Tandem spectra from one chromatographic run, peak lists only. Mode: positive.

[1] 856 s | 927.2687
91.0581 999
73.0477 345
114.0739 320
285.0082 153
225.0430 137
167.0557 125
299.0622 97
286.0103 90
92.0569 85
93.0549 82
372.1022 75
287.0080 75
300.0618 73
359.0288 66

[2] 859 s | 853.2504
91.0581 999
114.0739 300
73.0477 281
285.0081 134
299.0618 118
167.0560 101
93.0551 95
300.0617 93
225.0426 90
287.0074 88
286.0092 85
372.1024 85
301.0601 82
355.0706 75

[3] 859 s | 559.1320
559.1328 999
254.0095 15
81.8838 14
269.0022 14
52.9841 13
144.8454 13

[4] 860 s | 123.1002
123.1004 999
83.0612 21
82.0535 20
106.9182 6

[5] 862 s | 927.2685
91.0580 999
73.0476 342
114.0738 293
285.0084 162
225.0429 144
299.0613 124
167.0556 119
286.0096 99
371.1021 84
373.1004 82
92.0566 78
93.0548 74
287.0082 74
372.1024 74

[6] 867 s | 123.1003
123.1006 999
82.0533 44
83.0611 22

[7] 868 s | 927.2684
91.0580 999
73.0476 434
114.0738 252
225.0430 167
285.0087 165
299.0614 125
167.0557 114
372.1022 110
286.0089 98
373.1009 95
287.0076 92
371.1026 80
93.0547 76
92.0576 72

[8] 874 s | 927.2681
91.0579 999
73.0475 391
114.0737 265
285.0073 149
299.0605 126
225.0424 126
167.0554 111
300.0621 100
286.0081 91
93.0549 85
371.1020 76
355.0677 71
360.0282 70
359.0269 68

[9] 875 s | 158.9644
90.9774 999
72.0454 134
72.0819 56
114.0557 40
57.0713 34
117.9600 34
109.9045 29

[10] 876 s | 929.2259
91.0581 999
73.0477 342
114.0738 235
929.2203 141
299.0615 96
287.0073 96
69.1016 87
373.1020 85
167.0564 72
93.0552 66
301.0611 64
225.0450 64
283.0294 61
149.0453 58

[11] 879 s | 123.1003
123.1003 999
82.0533 21
83.0611 17
82.0655 6
80.0582 6

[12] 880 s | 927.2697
91.0582 999
73.0478 314
114.0738 300
285.0090 164
299.0624 150
225.0433 127
167.0560 98
372.1036 97
286.0106 82
300.0629 81
93.0551 78
92.0577 71
226.0441 69
361.0262 65

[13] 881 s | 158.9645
90.9774 999
72.0452 118
114.0557 39
72.0817 26

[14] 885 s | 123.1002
123.1002 999
82.0533 125
83.0613 26

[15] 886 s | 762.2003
91.0581 999
73.0477 294
114.0742 269
373.1010 221
184.0740 202
371.1025 186
225.0425 177
447.1180 165
285.0104 134
86.0973 117
299.0611 116
762.1968 108
372.1015 108
125.0004 82

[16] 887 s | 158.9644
90.9774 999
72.0452 92
117.9598 36
114.0557 24
141.1765 24
66.9699 22

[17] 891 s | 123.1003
123.1003 999
82.0535 26
83.0611 17
80.0585 8
82.0660 6

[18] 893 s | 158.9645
90.9774 999
72.0452 94
69.0322 41
58.0661 34
117.9598 28
72.0817 25
57.0709 23

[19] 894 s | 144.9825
121.9666 999
62.9300 589
144.9826 272
103.9560 144
69.1021 22
69.0988 21
56.9503 20
104.8772 19
61.9253 18

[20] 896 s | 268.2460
90.9774 999
91.0582 413
93.0373 334
77.0426 331
268.2447 224
245.2303 199
59.0321 185
75.0269 184
158.9647 174
116.0532 166
61.0113 152
79.0218 133
114.0741 130
73.0478 109

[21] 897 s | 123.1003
123.1002 999
82.0532 27
83.0609 18
82.0656 8

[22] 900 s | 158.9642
90.9773 999
72.0452 81
72.0812 20
58.0659 19
66.0724 18
68.9661 18

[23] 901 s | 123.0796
82.0533 999
123.0803 296
83.0612 204

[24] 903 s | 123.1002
123.1007 999
82.0534 31
83.0614 23
82.0746 6

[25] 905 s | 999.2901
91.0581 999
114.0739 349
73.0476 285
299.0623 209
285.0110 181
359.0277 141
225.0427 140
371.1010 132
167.0558 131
300.0625 82
372.1017 73
283.0307 72
355.0700 72
189.2081 71

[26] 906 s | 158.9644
90.9774 999
72.0452 62
69.0320 30
114.0555 27
61.0459 23
58.0661 22
151.1571 18

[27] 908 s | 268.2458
90.9773 999
91.0580 284
158.9644 274
93.0373 211
245.2308 203
77.0426 165
268.2451 163
114.0739 119
105.0737 91
75.0271 81
116.0533 79
61.0115 78
73.0476 68
79.0218 67

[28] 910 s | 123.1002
123.1002 999
82.0533 39
83.0611 18
82.0658 8
80.0578 5

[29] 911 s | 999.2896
91.0581 999
114.0738 394
73.0476 379
285.0099 248
299.0625 234
167.0558 189
225.0433 166
371.1017 157
359.0282 154
355.0713 135
286.0114 113
300.0635 108
372.1023 103
445.1216 83

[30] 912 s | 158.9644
90.9773 999
72.0453 64

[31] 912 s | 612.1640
91.0581 999
299.0619 829
225.0432 642
297.0825 564
73.0477 321
355.0716 257
114.0740 225
283.0310 214
285.0100 155
373.0837 150
595.1354 149
223.0644 139
227.0231 115
281.0510 115

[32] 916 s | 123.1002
123.1002 999
82.0534 534
83.0611 34

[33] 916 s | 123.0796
82.0532 999
83.0611 751
82.0660 350

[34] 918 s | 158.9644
90.9774 999
72.0452 46
109.0097 15
57.0706 14
90.0490 11

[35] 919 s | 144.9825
121.9667 999
62.9300 616
144.9825 268
103.9562 181
80.9401 24

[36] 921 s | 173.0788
173.0788 999
90.9774 701
132.0814 176
108.0514 69
159.0044 63
141.9644 58
73.9417 57

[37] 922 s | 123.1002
123.1002 999
82.0533 13
83.0611 12

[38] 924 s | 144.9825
121.9666 999
62.9300 538
144.9825 238
103.9563 129
81.9493 24
104.0902 21
83.0823 21

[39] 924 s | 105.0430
64.0167 999
105.0449 56
55.9085 51

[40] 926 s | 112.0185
83.0863 999
55.0552 655
70.0661 157
68.9786 56

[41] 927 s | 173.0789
173.0788 999
90.9774 938
132.0812 127
159.1024 44
118.0660 37
156.8704 36
137.8757 33

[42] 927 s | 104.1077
104.1076 999
60.0817 267
64.0167 112
58.0661 36
58.0685 6

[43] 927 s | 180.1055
180.1055 999
96.9959 362
60.0817 335
116.9724 93
139.9883 76
120.0116 75
57.9356 34
78.9858 17
98.9624 15
115.0062 13
177.8429 11
135.9911 11
149.1188 10
97.1040 10

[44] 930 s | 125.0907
125.0912 999
97.0769 59
88.9385 56
71.0735 55

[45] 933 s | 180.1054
116.9724 999
139.9881 680
180.1053 339
57.9357 270
98.9619 116
96.9958 111
60.0817 93
148.9621 63
171.9782 28
120.0114 21
126.9678 13
75.9459 10

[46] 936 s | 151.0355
115.9646 999
111.0208 797
88.0050 672
97.0102 390
133.9750 313
138.9803 252
116.9724 172
128.0196 121
113.9641 109
112.9673 96
139.9881 69
78.9995 67
100.0249 65
87.0046 53

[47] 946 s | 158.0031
125.0029 999
97.0082 631
55.9353 568
106.9925 432
148.0187 138
128.9511 137
78.9978 125
130.0083 112
72.9380 93
135.9455 77
146.9615 76
120.0240 70
117.9600 64
90.9483 62

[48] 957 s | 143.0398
120.0243 999
97.0083 265
78.9977 135
128.9679 105
113.0995 96
67.0546 91
120.1595 88

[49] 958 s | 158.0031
125.0029 999
55.9353 779
97.0083 585
106.9925 433
128.9510 236
146.9618 153
72.9380 151
78.9979 111
135.9456 93
148.0186 92
153.9564 86
90.9484 78
125.9611 73
88.9691 64

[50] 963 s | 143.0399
120.0242 999
97.0082 469
69.0339 108

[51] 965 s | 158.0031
125.0030 999
55.9353 965
97.0083 619
106.9925 450
128.9512 280
146.9615 220
72.9380 156
135.9458 141
78.9979 129
90.9485 96
153.9565 92
125.9616 86
88.9693 86
107.9510 80

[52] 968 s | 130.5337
97.0082 999
125.9614 320
71.9301 292
120.0241 255
107.9509 172
78.9978 167
93.0374 122
89.9406 84
72.9378 81
84.0452 76
71.9265 60
102.0138 52
75.0268 46

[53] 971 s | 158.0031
125.0029 999
55.9353 849
97.0082 586
106.9925 427
128.9510 257
146.9615 206
135.9457 156
72.9380 134
78.9978 123
90.9484 109
153.9561 99
125.9613 85
88.9691 78
107.9508 62

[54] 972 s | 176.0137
125.0029 999
55.9353 511
97.0082 455
106.9925 416
128.9510 295
146.9617 240
158.0032 225
135.9454 144
176.0141 117
153.9560 105
88.9691 99
72.9380 84
158.9620 78
78.9977 74

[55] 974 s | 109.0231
87.0048 999
72.9380 605
86.0072 280
90.9482 260
96.0098 233
70.9426 222
88.9531 164
55.9352 134
67.0550 79
95.0120 72
106.9637 69
77.9996 65
69.1033 55
53.9400 51

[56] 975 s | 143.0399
120.0240 999
97.0082 287
114.9669 106
103.8641 90
72.9378 88

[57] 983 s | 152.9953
70.9426 999
111.9689 783
129.9793 404
88.9531 260
106.9633 35
111.0449 29
79.0553 28
83.0498 22
81.0711 22
107.0862 21
88.9807 20
126.9763 19

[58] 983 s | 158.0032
125.0029 999
55.9353 710
97.0083 609
106.9926 433
128.9512 229
146.9616 182
78.9978 133
72.9380 120
135.9456 114
153.9564 99
111.9689 90
90.9484 70
88.9691 70
125.9614 70

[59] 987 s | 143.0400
120.0243 999
97.0086 389
55.0552 249
72.9382 177
60.9873 153
78.9981 140
102.0134 136
111.0641 108
116.9965 99

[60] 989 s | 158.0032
125.0029 999
55.9353 696
97.0083 625
106.9925 439
128.9511 218
146.9616 166
78.9978 122
135.9457 119
111.9688 109
72.9380 105
70.9427 82
153.9561 78
90.9482 72
129.9795 66

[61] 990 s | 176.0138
125.0030 999
55.9354 584
97.0083 500
106.9926 468
128.9512 342
146.9617 277
158.0030 230
135.9458 170
176.0137 156
88.9691 99
153.9560 99
78.9978 92
158.9620 86
90.9484 79

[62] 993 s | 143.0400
120.0242 999
97.0084 475
55.0552 187
72.9377 143
73.9381 114

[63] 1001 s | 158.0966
125.0028 999
55.9353 756
97.0081 581
158.0965 574
106.9924 465
128.9510 249
146.9614 178
111.9687 161
135.9455 139
78.9977 130
72.9378 114
70.9426 102
153.9560 102
90.9483 78

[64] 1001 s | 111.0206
56.9657 999
88.0050 802
55.0551 592
72.9381 433
97.0102 429
57.9358 382
87.0049 352
98.9622 339
69.0709 329
70.9427 285

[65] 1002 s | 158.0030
125.0028 999
97.0082 570
55.9352 550
106.9924 436
128.9510 183
111.9687 172
78.9977 114
146.9616 107
72.9379 95
70.9426 82
135.9457 80
153.9560 78
129.9792 73
88.9530 53

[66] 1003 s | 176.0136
125.0028 999
97.0082 441
55.9353 430
106.9924 430
128.9510 320
158.0030 256
146.9615 222
135.9457 148
176.0136 135
153.9561 117
78.9978 104
88.9689 93
72.9378 78
125.9613 72

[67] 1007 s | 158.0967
125.0028 999
55.9353 869
97.0082 621
158.0965 614
106.9924 431
128.9510 272
146.9614 203
111.9688 175
72.9379 159
135.9456 140
70.9425 105
78.9977 102
90.9483 97
153.9559 96

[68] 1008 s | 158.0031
125.0028 999
97.0082 649
55.9353 529
106.9925 434
111.9688 190
128.9510 160
70.9425 141
78.9977 123
146.9613 123
135.9454 93
72.9379 93
129.9792 90
90.9484 69
53.0395 66

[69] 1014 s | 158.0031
125.0028 999
97.0082 604
55.9353 551
106.9924 449
111.9688 196
128.9511 176
146.9615 121
78.9977 120
70.9425 116
129.9791 105
72.9380 103
135.9455 77
90.9483 73
153.9557 72

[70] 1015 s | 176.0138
125.0029 999
55.9353 543
106.9925 491
97.0083 474
128.9510 333
158.0032 290
146.9616 263
135.9458 181
176.0139 120
153.9558 110
88.9691 109
72.9380 93
78.9977 82
158.9618 69

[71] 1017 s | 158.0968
125.0029 999
55.9353 770
97.0083 606
158.0967 591
106.9925 418
128.9512 262
111.9688 222
146.9616 195
135.9456 147
78.9978 142
72.9380 139
70.9427 115
153.9563 114
129.9794 95

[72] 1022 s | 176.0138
125.0030 999
55.9354 529
97.0083 456
106.9925 446
128.9512 286
146.9617 272
158.0032 231
135.9456 192
78.9978 122
176.0136 118
88.9691 109
153.9563 109
72.9378 101
125.9617 73

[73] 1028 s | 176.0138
125.0029 999
55.9353 451
106.9925 437
97.0082 385
128.9510 340
158.0031 255
146.9616 215
135.9456 152
176.0134 112
153.9559 89
78.9977 89
88.9692 89
72.9379 80
125.9614 69

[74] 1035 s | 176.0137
125.0028 999
55.9353 476
97.0082 468
106.9925 451
128.9510 324
158.0030 262
146.9614 253
135.9456 157
176.0134 148
153.9559 122
125.9613 94
88.9693 83
72.9379 83
158.9615 79

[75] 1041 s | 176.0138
125.0029 999
55.9353 545
97.0083 482
106.9924 451
128.9511 432
146.9617 265
158.0031 241
135.9457 188
176.0138 142
72.9379 103
153.9562 103
78.9977 96
158.9619 90
88.9692 86

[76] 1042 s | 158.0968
125.0029 999
55.9353 730
97.0082 647
158.0967 611
106.9925 439
111.9689 307
128.9510 180
70.9426 171
129.9793 161
146.9615 147
78.9978 128
135.9456 122
72.9380 101
54.9478 95

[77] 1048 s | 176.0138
125.0029 999
55.9353 506
106.9925 477
97.0083 466
128.9511 328
158.0030 253
146.9617 250
176.0138 135
135.9455 127
153.9558 109
78.9978 100
88.9691 92
72.9380 85
125.9612 70

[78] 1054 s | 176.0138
125.0028 999
55.9353 559
97.0082 481
106.9925 462
128.9511 336
158.0031 286
146.9615 196
135.9453 169
176.0136 140
153.9562 96
78.9977 95
88.9693 80
90.9483 80
107.9509 72

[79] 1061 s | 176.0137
125.0028 999
97.0082 437
55.9353 432
106.9924 407
128.9511 343
158.0031 252
146.9615 246
176.0137 154
135.9454 150
153.9561 101
78.9977 93
88.9690 82
125.9614 63
72.9379 59

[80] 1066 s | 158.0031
125.0027 999
97.0081 625
55.9352 449
106.9924 438
111.9687 260
70.9425 146
128.9507 126
78.9977 122
146.9614 109
129.9790 102
88.9531 84
54.9478 84
72.9379 82
53.0394 77

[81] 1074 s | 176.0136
125.0027 999
97.0081 440
106.9923 420
55.9352 363
128.9509 265
158.0028 232
146.9614 209
135.9454 122
176.0135 106
78.9977 85
153.9562 71
88.9690 71
72.9380 65
90.9481 53

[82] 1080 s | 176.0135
125.0027 999
97.0081 455
106.9923 455
55.9352 385
128.9510 257
158.0029 242
146.9614 197
176.0135 138
135.9455 130
78.9977 84
153.9558 82
88.9690 75
72.9378 73
125.9615 64

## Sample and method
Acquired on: Q Exactive
Sample: run type: pooled QC
Study: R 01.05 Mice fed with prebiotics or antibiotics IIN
